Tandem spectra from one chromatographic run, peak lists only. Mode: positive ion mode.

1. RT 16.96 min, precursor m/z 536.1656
[147.066,0.035]
[149.045,0.561]
[167.056,0.117]
[221.085,0.106]
[223.064,0.105]
[225.043,0.029]
[239.095,0.059]
[281.052,0.772]
[299.062,1.000]
[326.966,0.062]
[341.018,0.102]
[344.977,0.215]
[359.029,0.163]
[415.038,0.452]

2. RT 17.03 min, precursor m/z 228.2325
[116.109,0.045]
[144.124,0.104]
[151.185,0.068]
[161.022,0.037]
[168.176,0.176]
[170.173,0.119]
[183.088,0.090]
[185.039,0.038]
[186.224,0.137]
[193.246,0.235]
[197.197,0.037]
[200.202,0.047]
[210.206,1.000]
[211.252,0.280]

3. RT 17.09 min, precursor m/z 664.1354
[183.997,0.091]
[479.398,0.136]
[603.621,0.089]
[604.365,0.088]
[607.534,0.194]
[608.408,0.430]
[618.901,0.112]
[619.618,0.140]
[620.461,0.138]
[621.496,1.000]
[627.818,0.091]
[645.892,0.154]
[646.567,0.483]
[647.513,0.362]

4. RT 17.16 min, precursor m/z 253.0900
[137.144,0.042]
[141.160,0.060]
[161.134,0.036]
[169.027,0.057]
[175.164,0.037]
[193.017,0.105]
[195.162,0.262]
[197.193,0.121]
[207.109,0.144]
[209.107,0.045]
[210.909,0.353]
[212.011,0.052]
[217.123,0.127]
[235.103,1.000]

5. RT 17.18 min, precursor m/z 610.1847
[149.045,0.172]
[167.056,0.036]
[184.073,0.050]
[221.084,0.265]
[239.095,0.125]
[267.000,0.049]
[281.052,0.131]
[285.010,0.314]
[299.062,0.192]
[344.976,0.042]
[355.070,1.000]
[400.985,0.114]
[415.037,0.089]
[418.995,0.064]

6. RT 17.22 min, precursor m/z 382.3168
[103.063,1.000]
[175.073,0.654]
[222.234,0.026]
[253.215,0.036]
[273.102,0.036]
[278.236,0.035]
[285.177,0.023]
[300.981,0.030]
[322.288,0.093]
[337.209,0.408]
[340.664,0.065]
[346.352,0.040]
[364.243,0.406]
[365.340,0.211]

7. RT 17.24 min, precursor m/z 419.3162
[127.037,0.824]
[149.104,0.196]
[265.313,0.155]
[275.187,1.000]
[293.096,0.464]
[356.403,0.076]
[359.162,0.120]
[361.202,0.057]
[373.364,0.091]
[374.229,0.098]
[374.833,0.087]
[401.472,0.454]
[402.391,0.141]
[410.797,0.075]

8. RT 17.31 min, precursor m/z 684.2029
[149.045,0.313]
[167.056,0.064]
[221.084,0.350]
[223.064,0.068]
[225.043,0.275]
[239.095,0.170]
[281.052,0.105]
[285.010,0.192]
[299.063,0.142]
[341.018,0.597]
[355.070,0.599]
[359.029,1.000]
[400.984,0.093]
[429.089,0.290]

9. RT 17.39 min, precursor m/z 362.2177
[89.122,0.079]
[99.078,0.461]
[149.031,0.285]
[195.078,0.184]
[229.241,0.163]
[247.139,1.000]
[265.200,0.221]
[281.032,0.069]
[287.240,0.112]
[303.039,0.071]
[307.190,0.089]
[317.994,0.084]
[345.235,0.428]
[346.273,0.075]

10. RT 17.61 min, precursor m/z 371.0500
[116.968,0.146]
[118.984,0.020]
[159.015,0.029]
[161.031,0.011]
[192.898,0.022]
[195.036,1.000]
[237.083,0.012]
[252.955,0.018]
[268.950,0.086]
[295.002,0.015]
[310.997,0.100]
[329.008,0.107]
[353.045,0.037]
[371.055,0.057]

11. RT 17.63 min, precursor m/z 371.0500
[111.021,0.045]
[128.973,0.236]
[147.004,0.196]
[194.984,0.213]
[241.079,0.185]
[259.124,0.632]
[295.023,0.120]
[311.055,0.083]
[325.224,0.057]
[326.196,0.062]
[328.986,1.000]
[352.357,0.056]
[353.283,0.264]
[355.040,0.492]

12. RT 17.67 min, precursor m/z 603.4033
[263.211,0.018]
[265.184,0.014]
[319.201,0.041]
[443.180,0.017]
[518.322,0.888]
[519.504,0.024]
[527.300,0.015]
[544.035,0.058]
[545.328,1.000]
[546.343,0.023]
[559.479,0.024]
[568.585,0.015]
[585.316,0.087]
[586.319,0.022]

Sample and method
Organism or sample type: Mus musculus
Acquired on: LTQ Orbitrap Velos
Preparation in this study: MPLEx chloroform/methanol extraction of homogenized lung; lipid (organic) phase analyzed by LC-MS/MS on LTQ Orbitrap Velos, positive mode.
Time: 2 days
Method: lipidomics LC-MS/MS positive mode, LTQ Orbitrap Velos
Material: lung
Treatment: mock infection (PBS)
Title: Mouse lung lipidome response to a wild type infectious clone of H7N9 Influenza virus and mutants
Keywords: omics, lipidomics, H7N9
